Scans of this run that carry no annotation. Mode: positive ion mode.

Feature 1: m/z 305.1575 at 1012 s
Peak m/z, RelativeIntensity
80.948, 0.215
84.961, 0.090
88.075, 0.320
90.976, 0.229
111.001, 0.100
128.963, 0.029
157.981, 0.071
201.902, 0.200
222.861, 0.070
225.159, 0.109
233.148, 0.036
246.182, 0.070
260.217, 0.133
305.156, 1.000

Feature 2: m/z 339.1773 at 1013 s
Peak m/z, RelativeIntensity
60.079, 0.174
64.977, 0.112
82.944, 0.428
149.025, 0.281
149.059, 0.218
165.086, 0.254
238.103, 0.359
262.785, 0.150
264.164, 0.192
295.045, 0.201
307.148, 0.192
321.257, 0.381
323.177, 0.120
339.178, 1.000

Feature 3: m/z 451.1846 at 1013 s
Peak m/z, RelativeIntensity
90.976, 0.419
159.083, 0.447
181.081, 0.439
193.119, 0.591
197.077, 0.634
239.139, 0.943
248.081, 0.713
309.130, 0.665
335.129, 0.377
384.186, 0.535
384.851, 0.435
395.160, 0.484
413.262, 0.770
444.209, 1.000

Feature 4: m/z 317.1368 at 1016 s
Peak m/z, RelativeIntensity
88.078, 0.313
99.042, 0.157
100.073, 0.227
124.111, 0.224
146.103, 0.630
189.082, 0.585
203.104, 0.235
206.059, 0.235
209.061, 0.245
223.978, 0.218
231.167, 0.240
256.262, 1.000
261.142, 0.345
301.292, 0.262

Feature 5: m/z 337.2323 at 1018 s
Peak m/z, RelativeIntensity
88.076, 0.186
154.073, 0.177
168.071, 0.192
176.057, 0.302
183.061, 0.244
232.901, 0.186
238.875, 0.114
244.242, 0.059
305.170, 0.222
305.209, 1.000
305.862, 0.062
306.133, 0.068
306.208, 0.413
337.234, 0.695

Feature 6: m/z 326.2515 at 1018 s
Peak m/z, RelativeIntensity
89.061, 0.423
91.056, 0.330
95.083, 0.200
98.984, 1.000
134.999, 0.352
143.104, 0.161
144.060, 0.167
186.913, 0.131
205.896, 0.320
226.217, 0.190
254.148, 0.260
256.056, 0.256
287.024, 0.149
293.175, 0.170

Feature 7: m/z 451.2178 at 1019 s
Peak m/z, RelativeIntensity
90.976, 0.377
141.051, 0.551
161.094, 0.418
178.095, 0.802
181.082, 0.486
201.108, 0.833
218.108, 0.538
326.237, 0.447
331.102, 0.448
391.241, 0.330
393.279, 0.372
406.228, 0.950
413.259, 0.351
451.224, 1.000

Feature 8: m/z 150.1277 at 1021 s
Peak m/z, RelativeIntensity
64.935, 0.328
66.933, 0.479
67.017, 0.399
68.981, 0.581
95.084, 0.224
98.959, 0.518
109.099, 0.462
121.086, 0.230
122.947, 0.477
134.093, 0.815
134.161, 0.042
135.089, 1.000
135.153, 0.066
150.126, 0.915

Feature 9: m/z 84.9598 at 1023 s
Peak m/z, RelativeIntensity
60.930, 1.000
60.976, 0.030
76.194, 0.041

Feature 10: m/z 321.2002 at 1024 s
Peak m/z, RelativeIntensity
69.034, 0.146
94.071, 0.128
109.100, 0.035
178.078, 0.068
182.152, 0.119
194.056, 0.098
199.946, 0.059
207.067, 0.109
222.957, 0.043
257.188, 0.237
263.157, 0.083
303.189, 0.078
303.879, 0.058
321.204, 1.000

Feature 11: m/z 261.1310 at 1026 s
Peak m/z, RelativeIntensity
64.977, 0.105
80.050, 0.076
95.048, 0.062
95.084, 0.062
109.990, 0.014
132.062, 0.012
153.125, 0.006
157.002, 0.022
160.204, 0.009
184.884, 0.063
206.078, 0.011
230.788, 0.016
261.131, 1.000

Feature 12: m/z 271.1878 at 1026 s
Peak m/z, RelativeIntensity
81.068, 0.156
88.074, 0.305
90.976, 0.219
98.984, 0.297
106.086, 0.209
187.221, 0.182
195.131, 0.162
212.238, 0.149
213.239, 0.288
218.115, 0.219
255.743, 0.132
256.140, 0.264
256.178, 0.041
271.186, 1.000

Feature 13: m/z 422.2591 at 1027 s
Peak m/z, RelativeIntensity
90.977, 0.115
123.039, 0.041
136.045, 0.036
139.109, 0.049
218.920, 0.064
220.935, 0.036
285.136, 0.034
288.921, 0.043
313.796, 0.035
316.192, 0.032
377.121, 0.022
378.196, 0.034
395.069, 0.022
422.258, 1.000

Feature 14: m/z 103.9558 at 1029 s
Peak m/z, RelativeIntensity
60.986, 1.000
61.018, 0.063
61.031, 0.054
62.982, 0.978
64.977, 0.407
65.001, 0.036
89.021, 0.108

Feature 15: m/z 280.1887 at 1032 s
Peak m/z, RelativeIntensity
73.011, 1.000
73.036, 0.078
73.048, 0.038
93.083, 0.070
95.016, 0.423
149.025, 0.251
166.899, 0.179
187.179, 0.093
207.100, 0.352
214.066, 0.120
214.916, 0.088
232.944, 0.056
235.140, 0.335
255.944, 0.051

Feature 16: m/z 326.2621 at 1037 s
Peak m/z, RelativeIntensity
93.067, 0.505
96.040, 0.280
143.057, 0.431
144.063, 0.380
192.975, 0.238
226.137, 0.195
235.228, 0.524
270.067, 0.217
273.166, 0.262
281.231, 1.000
282.240, 0.264
288.093, 0.166
296.151, 0.216
311.184, 0.149

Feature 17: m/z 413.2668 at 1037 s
Peak m/z, RelativeIntensity
69.069, 0.792
80.947, 0.600
82.943, 0.317
119.084, 0.518
125.095, 0.478
220.938, 0.519
240.066, 0.900
258.973, 0.280
279.119, 0.568
301.138, 0.411
316.143, 1.000
339.233, 0.287
353.208, 0.546
413.262, 0.998

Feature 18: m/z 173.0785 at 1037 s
Peak m/z, RelativeIntensity
85.944, 0.167
90.978, 1.000
91.019, 0.059
100.958, 0.580
101.936, 0.423
101.979, 0.032
133.078, 0.389
160.098, 0.638

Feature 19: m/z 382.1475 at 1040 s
Peak m/z, RelativeIntensity
96.988, 0.087
109.023, 0.107
123.118, 0.197
136.049, 0.127
181.049, 0.091
213.037, 1.000
213.078, 0.112
214.041, 0.175
257.116, 0.070
296.187, 0.086
325.242, 0.115
335.145, 0.137
350.238, 0.071
382.148, 0.119

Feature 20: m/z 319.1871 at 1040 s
Peak m/z, RelativeIntensity
73.065, 0.266
85.064, 0.920
86.061, 0.182
98.103, 0.409
125.096, 0.121
133.098, 0.651
153.051, 0.205
221.112, 0.169
233.116, 0.284
257.267, 0.262
272.804, 0.088
280.090, 0.615
294.978, 0.456
319.186, 1.000

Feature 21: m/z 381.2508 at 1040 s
Peak m/z, RelativeIntensity
109.027, 0.160
141.051, 0.166
208.107, 0.215
213.037, 1.000
215.043, 0.243
235.002, 0.193
239.140, 0.194
240.232, 0.458
242.237, 0.216
323.241, 0.385
335.145, 0.220
349.213, 0.165
351.216, 0.175
381.248, 0.590

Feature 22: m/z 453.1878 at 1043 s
Peak m/z, RelativeIntensity
80.947, 0.152
90.976, 0.045
96.922, 0.062
113.045, 0.036
125.095, 0.039
138.025, 0.077
181.082, 0.027
229.009, 0.045
244.892, 0.045
250.881, 0.030
395.035, 0.042
413.260, 0.062
419.240, 0.038
453.186, 1.000

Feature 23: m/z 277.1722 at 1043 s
Peak m/z, RelativeIntensity
82.943, 0.254
97.958, 0.138
119.085, 0.482
119.114, 0.056
157.049, 0.544
184.084, 0.396
203.107, 0.174
208.192, 0.851
209.080, 0.461
237.124, 0.917
237.182, 0.068
277.176, 1.000

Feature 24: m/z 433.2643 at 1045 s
Peak m/z, RelativeIntensity
259.166, 0.076
262.213, 0.263
263.217, 0.086
264.220, 0.098
305.209, 0.070
307.275, 0.546
308.274, 0.064
309.308, 0.074
332.254, 0.065
365.277, 1.000
366.281, 0.378
387.781, 0.079
403.246, 0.085
415.248, 0.054

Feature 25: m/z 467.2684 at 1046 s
Peak m/z, RelativeIntensity
80.947, 0.029
197.974, 0.022
213.111, 0.032
264.963, 0.034
298.975, 0.022
321.203, 0.030
331.144, 0.019
342.937, 0.020
355.809, 0.020
365.282, 0.020
376.020, 0.054
393.200, 0.020
452.401, 0.021
467.269, 1.000

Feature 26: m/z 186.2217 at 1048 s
Peak m/z, RelativeIntensity
60.937, 0.116
80.946, 0.128
99.968, 0.088
100.967, 0.418
101.964, 0.309
102.074, 0.045
105.099, 0.063
130.158, 1.000
131.147, 0.168
150.848, 0.061
186.219, 0.938

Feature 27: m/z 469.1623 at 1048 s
Peak m/z, RelativeIntensity
80.946, 0.221
90.976, 1.000
100.075, 0.442
111.004, 0.273
175.133, 0.483
222.154, 0.272
239.088, 0.275
262.047, 0.252
262.221, 0.208
335.192, 0.211
356.829, 0.284
370.887, 0.139
383.144, 0.349
395.313, 0.165

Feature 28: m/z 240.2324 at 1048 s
Peak m/z, RelativeIntensity
105.068, 0.512
106.950, 0.436
137.075, 1.000
240.235, 0.710

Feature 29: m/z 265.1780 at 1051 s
Peak m/z, RelativeIntensity
85.997, 0.836
86.045, 0.039
86.119, 0.053
87.042, 0.112
97.099, 0.383
107.049, 1.000
107.094, 0.051
162.098, 0.060
176.105, 0.336
176.150, 0.030
234.124, 0.422
251.185, 0.090
265.180, 0.267

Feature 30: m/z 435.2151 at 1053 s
Peak m/z, RelativeIntensity
85.029, 0.411
90.975, 0.099
137.071, 0.104
181.094, 0.235
238.053, 0.140
251.125, 0.122
291.112, 0.171
312.810, 0.121
334.268, 0.182
342.240, 0.123
345.201, 0.113
369.127, 0.153
380.190, 0.102
435.216, 1.000

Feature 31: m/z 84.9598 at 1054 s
Peak m/z, RelativeIntensity
77.662, 1.000

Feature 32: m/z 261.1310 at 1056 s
Peak m/z, RelativeIntensity
64.976, 0.115
65.001, 0.012
72.089, 0.094
80.049, 0.151
80.073, 0.013
81.050, 0.025
83.083, 0.063
91.053, 0.066
94.060, 0.045
164.066, 0.011
230.887, 0.022
236.163, 0.066
253.760, 0.020
261.130, 1.000

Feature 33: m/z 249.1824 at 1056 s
Peak m/z, RelativeIntensity
79.001, 0.851
79.036, 0.038
98.985, 0.437
102.089, 1.000
161.131, 0.469
202.949, 0.222
249.184, 0.805

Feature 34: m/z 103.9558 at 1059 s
Peak m/z, RelativeIntensity
60.081, 1.000
62.929, 0.250
64.935, 0.263
66.045, 0.691
66.083, 0.046

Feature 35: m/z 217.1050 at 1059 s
Peak m/z, RelativeIntensity
70.062, 0.875
80.947, 0.533
81.068, 0.749
84.957, 0.244
87.043, 0.885
101.078, 0.362
110.020, 0.117
113.058, 0.477
134.098, 0.829
146.070, 0.146
149.066, 0.198
163.075, 0.633
181.055, 0.570
217.102, 1.000

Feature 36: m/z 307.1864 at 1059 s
Peak m/z, RelativeIntensity
68.974, 0.349
96.967, 0.567
109.028, 0.643
123.039, 0.783
139.888, 0.245
147.913, 0.315
172.117, 0.367
205.082, 0.249
214.196, 0.439
221.152, 1.000
276.143, 0.352
276.892, 0.502
289.139, 0.301
307.186, 0.569

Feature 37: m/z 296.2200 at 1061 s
Peak m/z, RelativeIntensity
60.079, 0.139
71.084, 0.189
80.022, 0.093
80.946, 0.108
90.977, 0.219
95.087, 0.150
123.116, 0.073
175.112, 0.104
209.112, 0.057
224.910, 0.208
226.812, 0.057
227.200, 0.062
251.161, 0.075
296.221, 1.000

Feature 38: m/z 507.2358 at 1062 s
Peak m/z, RelativeIntensity
86.060, 0.164
96.052, 0.314
199.133, 0.150
335.178, 0.230
347.216, 0.197
365.228, 0.138
372.021, 0.167
375.209, 0.212
383.828, 0.210
420.952, 0.184
431.724, 0.145
439.129, 0.178
491.287, 0.140
507.243, 1.000

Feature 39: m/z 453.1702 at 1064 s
Peak m/z, RelativeIntensity
80.023, 0.009
115.075, 0.018
137.057, 0.021
176.079, 0.021
215.067, 0.013
256.904, 0.013
259.944, 0.018
277.800, 0.012
340.879, 0.009
352.215, 0.007
379.244, 0.008
398.096, 0.019
415.263, 0.010
453.168, 1.000

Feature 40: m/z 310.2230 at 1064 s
Peak m/z, RelativeIntensity
60.081, 1.000
85.065, 0.657
96.969, 0.410
136.868, 0.190
139.070, 0.233
139.996, 0.371
143.065, 0.198
151.909, 0.409
152.101, 0.170
183.173, 0.154
184.894, 0.536
209.082, 0.199
214.830, 0.140
239.231, 0.503

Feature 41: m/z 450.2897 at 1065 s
Peak m/z, RelativeIntensity
80.947, 0.020
93.070, 0.022
180.908, 0.021
184.167, 0.033
244.870, 0.015
246.941, 0.013
257.110, 0.018
301.170, 0.019
302.172, 0.014
377.202, 0.013
389.229, 0.015
406.226, 0.040
407.230, 0.021
450.289, 1.000

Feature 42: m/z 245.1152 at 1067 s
Peak m/z, RelativeIntensity
72.091, 0.079
84.959, 1.000
84.989, 0.060
87.017, 0.391
88.021, 0.773
88.070, 0.033
93.016, 0.206
135.077, 0.511
142.064, 0.605
159.148, 0.175
172.931, 0.424
173.160, 0.217
185.015, 0.339

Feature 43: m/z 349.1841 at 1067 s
Peak m/z, RelativeIntensity
82.944, 0.067
88.020, 0.056
90.978, 0.072
95.085, 0.108
123.085, 0.034
157.099, 0.088
166.154, 0.046
209.077, 0.033
221.081, 0.024
251.121, 0.106
291.117, 0.057
314.304, 0.043
315.729, 0.022
349.184, 1.000

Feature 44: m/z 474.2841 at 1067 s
Peak m/z, RelativeIntensity
60.055, 0.045
60.081, 1.000
61.084, 0.116
151.035, 0.036
230.909, 0.030
271.125, 0.037
359.152, 0.036
441.801, 0.052
461.257, 0.041

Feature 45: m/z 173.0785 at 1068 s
Peak m/z, RelativeIntensity
72.937, 0.441
90.978, 0.573
118.061, 0.270
146.082, 0.441
160.014, 1.000
160.074, 0.045

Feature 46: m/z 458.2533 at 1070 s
Peak m/z, RelativeIntensity
69.032, 0.079
80.948, 0.060
107.968, 0.081
119.085, 1.000
129.054, 0.085
135.080, 0.353
147.063, 0.161
184.886, 0.065
186.912, 0.072
281.141, 0.101
282.140, 0.059
344.904, 0.057
421.179, 0.074
425.179, 0.063

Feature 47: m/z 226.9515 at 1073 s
Peak m/z, RelativeIntensity
63.061, 0.139
69.068, 0.413
85.027, 0.215
90.977, 0.585
91.006, 0.060
95.086, 0.751
109.099, 0.293
110.974, 1.000
120.093, 0.116
122.884, 0.055
123.084, 0.085
174.963, 0.068
185.153, 0.064
197.105, 0.119

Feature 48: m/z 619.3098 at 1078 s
Peak m/z, RelativeIntensity
80.947, 0.108
90.976, 0.092
288.154, 0.054
329.260, 0.020
346.864, 0.029
349.791, 0.023
416.862, 0.040
427.095, 0.024
440.008, 0.077
447.046, 0.039
483.258, 0.030
485.770, 0.029
601.666, 0.031
619.310, 1.000

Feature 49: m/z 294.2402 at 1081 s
Peak m/z, RelativeIntensity
60.080, 0.158
62.063, 0.042
66.007, 0.074
90.978, 0.214
91.033, 0.036
115.030, 0.024
133.061, 0.188
158.962, 0.165
179.189, 0.013
180.912, 0.049
214.916, 0.031
221.171, 0.014
264.023, 0.056
294.241, 1.000

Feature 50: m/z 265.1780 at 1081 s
Peak m/z, RelativeIntensity
80.022, 0.647
80.039, 0.100
88.022, 0.784
111.118, 1.000
136.120, 0.717
136.151, 0.118
137.964, 0.333
165.111, 0.915
196.060, 0.513
207.135, 0.485
222.139, 0.318
224.093, 0.767
224.141, 0.353
248.183, 0.462

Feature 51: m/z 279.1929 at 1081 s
Peak m/z, RelativeIntensity
80.999, 0.174
95.090, 0.161
97.010, 0.087
100.992, 0.582
109.064, 0.257
151.074, 0.800
154.997, 0.562
164.930, 0.952
164.976, 0.056
165.060, 1.000
183.858, 0.167
236.133, 0.638
236.191, 0.045
250.189, 0.193

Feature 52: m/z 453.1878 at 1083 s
Peak m/z, RelativeIntensity
94.039, 0.095
135.082, 0.125
194.071, 0.054
252.876, 0.067
268.861, 0.091
277.115, 0.060
302.131, 0.072
325.128, 0.077
337.190, 0.060
348.215, 0.062
407.827, 0.065
425.262, 0.107
435.237, 0.133
453.188, 1.000

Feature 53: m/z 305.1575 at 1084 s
Peak m/z, RelativeIntensity
73.064, 0.075
80.948, 0.044
81.000, 0.022
84.960, 0.133
122.992, 0.016
158.973, 0.023
159.080, 0.038
203.864, 0.065
212.234, 0.049
213.238, 0.071
231.214, 0.018
232.109, 0.041
251.137, 0.022
305.158, 1.000

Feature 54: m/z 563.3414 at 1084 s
Peak m/z, RelativeIntensity
204.952, 0.065
211.012, 0.073
218.921, 0.048
226.947, 0.057
352.988, 0.093
377.220, 0.054
381.783, 0.035
405.255, 0.039
419.217, 0.036
428.832, 0.081
479.201, 0.040
516.292, 0.065
520.755, 0.045
563.342, 1.000

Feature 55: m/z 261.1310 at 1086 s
Peak m/z, RelativeIntensity
64.978, 0.077
65.018, 0.009
65.064, 0.027
84.959, 0.061
89.019, 0.012
117.846, 0.020
135.080, 0.134
135.130, 0.011
139.961, 0.177
143.084, 0.040
146.910, 0.051
155.892, 0.106
220.807, 0.112
261.130, 1.000

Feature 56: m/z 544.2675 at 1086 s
Peak m/z, RelativeIntensity
67.015, 0.312
80.947, 0.519
194.897, 0.252
199.091, 0.209
247.089, 0.241
271.284, 0.251
272.945, 0.386
273.956, 0.212
342.857, 0.175
358.190, 0.280
361.191, 0.178
464.334, 0.146
478.149, 0.218
544.264, 1.000

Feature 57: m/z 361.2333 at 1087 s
Peak m/z, RelativeIntensity
90.978, 1.000
109.942, 0.075
127.842, 0.066
134.949, 0.063
152.055, 0.249
159.992, 0.062
230.161, 0.192
240.085, 0.138
274.165, 0.239
305.205, 0.292
316.871, 0.388
333.414, 0.057
345.253, 0.148
361.239, 0.240

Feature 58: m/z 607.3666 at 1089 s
Peak m/z, RelativeIntensity
64.976, 0.070
67.016, 0.092
123.040, 0.198
142.935, 0.130
178.958, 0.094
278.896, 0.139
326.892, 0.099
336.920, 0.072
351.836, 0.116
408.880, 0.074
424.754, 0.083
519.312, 0.077
539.724, 0.073
607.366, 1.000

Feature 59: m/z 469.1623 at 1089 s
Peak m/z, RelativeIntensity
121.103, 0.854
183.012, 1.000
240.094, 0.483
287.131, 0.285
313.197, 0.271
321.129, 0.834
333.198, 0.287
333.240, 0.511
338.814, 0.596
355.210, 0.729
381.073, 0.363
394.769, 0.427
439.200, 0.387
469.158, 0.309

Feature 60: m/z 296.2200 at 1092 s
Peak m/z, RelativeIntensity
80.946, 0.247
133.063, 1.000
133.096, 0.124
134.073, 0.171
143.055, 0.714
152.151, 0.080
158.189, 0.270
183.064, 0.631
186.219, 0.218
210.883, 0.607
210.928, 0.044
268.163, 0.089
290.363, 0.040
296.221, 0.605

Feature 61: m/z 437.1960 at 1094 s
Peak m/z, RelativeIntensity
96.920, 0.307
111.006, 0.348
187.989, 0.228
222.863, 0.127
288.281, 0.142
303.124, 0.151
319.188, 0.164
361.199, 0.141
376.188, 0.144
402.000, 0.188
405.220, 0.393
405.253, 0.211
407.245, 0.172
437.195, 1.000

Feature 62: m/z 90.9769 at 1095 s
Peak m/z, RelativeIntensity
71.679, 0.074
77.039, 1.000
77.078, 0.064
80.690, 0.064
85.932, 0.502

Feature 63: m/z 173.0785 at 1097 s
Peak m/z, RelativeIntensity
92.951, 0.278
96.961, 0.352
97.937, 0.263
97.964, 0.036
146.083, 1.000
147.086, 0.132

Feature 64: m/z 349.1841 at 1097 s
Peak m/z, RelativeIntensity
80.947, 0.038
85.996, 0.056
122.069, 0.083
128.050, 0.031
181.086, 0.018
184.886, 0.086
194.187, 0.016
209.116, 0.050
209.903, 0.094
233.112, 0.022
249.145, 0.040
291.156, 0.064
319.112, 0.013
349.183, 1.000

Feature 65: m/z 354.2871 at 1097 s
Peak m/z, RelativeIntensity
90.976, 1.000
96.043, 0.261
143.056, 0.086
144.062, 0.155
155.141, 0.062
171.943, 0.045
173.080, 0.058
194.880, 0.114
240.225, 0.148
262.899, 0.154
310.145, 0.136
310.268, 0.098
315.184, 0.055
337.189, 0.248

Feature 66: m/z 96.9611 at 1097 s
Peak m/z, RelativeIntensity
80.971, 1.000
81.013, 0.032

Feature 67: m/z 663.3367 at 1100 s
Peak m/z, RelativeIntensity
206.894, 0.092
226.953, 0.080
266.962, 0.046
275.163, 0.136
297.163, 0.062
298.222, 0.100
368.093, 0.044
476.777, 0.041
528.814, 0.060
545.298, 0.145
603.493, 0.059
620.321, 0.054
633.088, 0.038
663.337, 1.000

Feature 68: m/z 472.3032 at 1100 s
Peak m/z, RelativeIntensity
67.017, 0.104
80.948, 0.186
118.968, 0.115
183.012, 0.177
200.950, 0.103
219.058, 0.108
223.168, 0.141
231.138, 0.101
245.926, 0.136
269.872, 0.070
409.197, 0.103
441.415, 0.050
456.249, 0.094
472.302, 1.000

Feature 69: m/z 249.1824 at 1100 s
Peak m/z, RelativeIntensity
79.055, 1.000
79.094, 0.058
96.070, 0.711
96.095, 0.136
131.025, 0.060
190.157, 0.443
190.181, 0.068
193.085, 0.333
211.096, 0.331
211.153, 0.048

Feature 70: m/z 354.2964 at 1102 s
Peak m/z, RelativeIntensity
82.943, 0.130
84.959, 0.266
90.976, 1.000
112.036, 0.145
124.086, 0.108
139.111, 0.142
143.053, 0.281
144.063, 0.537
147.076, 0.155
217.169, 0.112
288.921, 0.070
297.108, 0.103
309.257, 0.135
310.263, 0.102

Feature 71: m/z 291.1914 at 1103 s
Peak m/z, RelativeIntensity
109.082, 0.415
109.121, 0.028
126.129, 0.145
133.100, 0.359
158.954, 0.718
158.990, 0.063
159.007, 0.044
211.098, 0.225
217.906, 0.236
223.097, 0.084
223.191, 0.162
227.055, 0.141
273.143, 0.237
291.190, 1.000

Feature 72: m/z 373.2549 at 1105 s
Peak m/z, RelativeIntensity
90.977, 0.027
170.010, 0.044
218.213, 0.023
226.791, 0.019
270.276, 0.065
272.213, 0.038
284.747, 0.026
285.807, 0.154
293.068, 0.044
295.700, 0.053
332.103, 0.065
335.234, 0.082
342.214, 0.021
373.256, 1.000

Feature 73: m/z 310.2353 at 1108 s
Peak m/z, RelativeIntensity
74.061, 1.000
112.968, 0.222
129.067, 0.368
129.987, 0.540
158.926, 0.187
165.165, 0.316
167.066, 0.575
184.888, 0.484
186.218, 0.565
214.253, 0.399
216.141, 0.212
223.092, 0.339
252.269, 0.601
268.259, 0.352

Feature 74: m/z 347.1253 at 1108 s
Peak m/z, RelativeIntensity
80.946, 0.538
84.088, 0.414
93.029, 0.351
129.985, 0.740
186.927, 0.642
213.014, 0.310
222.147, 0.443
231.880, 0.363
233.084, 0.161
247.091, 0.505
263.120, 1.000
270.177, 0.315
293.098, 0.552
347.125, 0.401

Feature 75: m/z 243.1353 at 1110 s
Peak m/z, RelativeIntensity
73.028, 0.375
73.043, 0.101
90.974, 0.218
136.021, 0.313
140.068, 0.460
142.911, 0.267
156.884, 0.690
226.251, 0.525
229.140, 0.251
243.133, 1.000

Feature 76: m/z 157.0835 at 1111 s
Peak m/z, RelativeIntensity
69.296, 0.105
69.343, 0.429
69.407, 0.177
73.332, 0.047
73.596, 0.172
77.533, 0.254
84.784, 0.197
96.960, 1.000
97.007, 0.039
97.301, 0.084
136.663, 0.210
146.253, 0.034
155.430, 0.173

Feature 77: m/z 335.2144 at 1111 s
Peak m/z, RelativeIntensity
90.977, 1.000
125.019, 0.442
129.054, 0.790
157.081, 0.773
197.036, 0.761
234.144, 0.283
278.146, 0.423
279.189, 0.480
287.278, 0.552
297.178, 0.746
302.158, 0.356
305.257, 0.140
305.325, 0.099
335.213, 0.429

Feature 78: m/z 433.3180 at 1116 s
Peak m/z, RelativeIntensity
158.960, 0.123
165.089, 0.129
262.211, 0.111
268.886, 0.093
305.247, 0.100
317.173, 0.074
335.935, 0.057
352.165, 0.074
365.103, 0.072
368.180, 0.158
369.957, 0.072
388.351, 0.130
398.384, 0.139
433.320, 1.000

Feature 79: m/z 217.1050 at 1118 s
Peak m/z, RelativeIntensity
80.947, 1.000
80.971, 0.087
123.025, 0.946
123.072, 0.064
124.933, 0.088
134.093, 0.438
142.064, 0.287
143.075, 0.354
164.021, 0.060
200.201, 0.342
205.089, 0.145
205.112, 0.041
217.106, 0.484

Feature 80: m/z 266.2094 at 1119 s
Peak m/z, RelativeIntensity
85.997, 0.277
97.065, 0.511
106.138, 0.080
123.079, 0.056
156.887, 0.305
157.891, 0.321
158.175, 0.091
158.188, 0.042
191.085, 0.623
198.045, 0.141
219.075, 0.519
224.928, 1.000
225.127, 0.198

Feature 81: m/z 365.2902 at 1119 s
Peak m/z, RelativeIntensity
90.974, 0.330
106.949, 0.426
126.053, 0.648
127.048, 0.257
189.039, 0.329
193.121, 0.293
233.070, 0.534
240.230, 1.000
262.212, 0.830
277.173, 0.268
307.270, 0.773
318.218, 0.195
322.122, 0.502
324.156, 0.220

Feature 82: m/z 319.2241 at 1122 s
Peak m/z, RelativeIntensity
71.083, 0.258
128.041, 0.095
182.830, 0.149
216.854, 0.277
219.134, 0.174
227.175, 0.448
235.161, 0.146
259.092, 0.062
261.143, 0.071
266.879, 0.113
277.180, 0.289
285.130, 0.250
302.274, 0.118
319.222, 1.000

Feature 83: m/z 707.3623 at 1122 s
Peak m/z, RelativeIntensity
325.925, 0.025
356.902, 0.028
367.186, 0.044
418.876, 0.034
424.898, 0.025
425.177, 0.042
425.877, 0.059
504.838, 0.054
505.087, 0.022
517.052, 0.034
596.793, 0.023
641.047, 0.034
641.145, 0.046
707.360, 1.000

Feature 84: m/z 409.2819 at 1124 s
Peak m/z, RelativeIntensity
90.977, 0.300
137.059, 0.462
142.025, 0.583
269.267, 0.271
275.160, 0.207
279.116, 0.099
293.204, 0.278
294.131, 0.145
301.138, 0.147
351.278, 0.556
377.227, 0.340
391.247, 0.233
393.233, 0.158
409.285, 1.000

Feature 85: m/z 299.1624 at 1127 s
Peak m/z, RelativeIntensity
85.100, 0.498
89.059, 0.112
95.958, 0.107
103.946, 0.078
132.948, 0.059
133.085, 0.270
162.847, 0.041
185.921, 0.238
233.075, 0.251
241.214, 0.330
250.214, 0.222
269.756, 0.035
282.283, 0.056
299.160, 1.000

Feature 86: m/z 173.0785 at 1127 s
Peak m/z, RelativeIntensity
91.053, 0.129
146.082, 1.000
146.127, 0.060
150.909, 0.338
159.066, 0.425
160.098, 0.481
160.141, 0.034

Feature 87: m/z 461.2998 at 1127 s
Peak m/z, RelativeIntensity
126.053, 0.173
158.966, 0.055
226.951, 0.064
235.090, 0.127
269.264, 0.050
290.192, 0.061
335.300, 0.075
351.134, 0.042
393.307, 1.000
394.310, 0.182
434.309, 0.057
445.231, 0.062
459.257, 0.074
461.303, 0.229

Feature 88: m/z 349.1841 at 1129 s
Peak m/z, RelativeIntensity
101.125, 0.028
135.082, 0.125
136.077, 0.135
181.029, 0.026
219.897, 0.059
278.184, 0.048
287.168, 0.048
295.152, 0.052
305.149, 0.101
318.095, 0.034
321.201, 0.019
333.199, 0.030
339.820, 0.024
349.183, 1.000

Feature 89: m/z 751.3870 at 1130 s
Peak m/z, RelativeIntensity
80.946, 0.096
171.134, 0.050
213.111, 0.071
226.949, 0.053
322.269, 0.112
412.994, 0.056
490.774, 0.055
492.871, 0.053
549.850, 0.069
599.690, 0.111
599.728, 0.069
618.818, 0.109
668.108, 0.058
751.388, 1.000

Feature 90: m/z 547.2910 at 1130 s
Peak m/z, RelativeIntensity
82.947, 0.308
126.052, 0.292
226.949, 0.144
236.903, 0.229
265.163, 0.172
281.096, 0.182
327.129, 0.286
342.868, 0.160
350.892, 0.233
397.157, 0.219
411.851, 0.174
413.108, 0.178
431.246, 0.279
547.287, 1.000

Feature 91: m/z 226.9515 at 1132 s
Peak m/z, RelativeIntensity
67.054, 0.108
90.978, 1.000
97.936, 0.118
97.951, 0.069
128.171, 0.056
139.140, 0.238
144.085, 0.118

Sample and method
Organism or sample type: Homo sapiens
Acquired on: 6540 Q-TOF LC/MS
Study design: Human MAIT cells from healthy donors were stimulated for 16 h with cytokines (IL-12/IL-18), anti-CD3/CD28 antibodies or both, and compared with unstimulated cells. The study asks how TCR-dependent and TCR-independent stimulation change the intracellular metabolome.
Sample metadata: material: MAIT cells (CD161+ TCR Va7.2+), intracellular extract; treatment: IL-12/IL-18 cytokines; time: 16 h
Data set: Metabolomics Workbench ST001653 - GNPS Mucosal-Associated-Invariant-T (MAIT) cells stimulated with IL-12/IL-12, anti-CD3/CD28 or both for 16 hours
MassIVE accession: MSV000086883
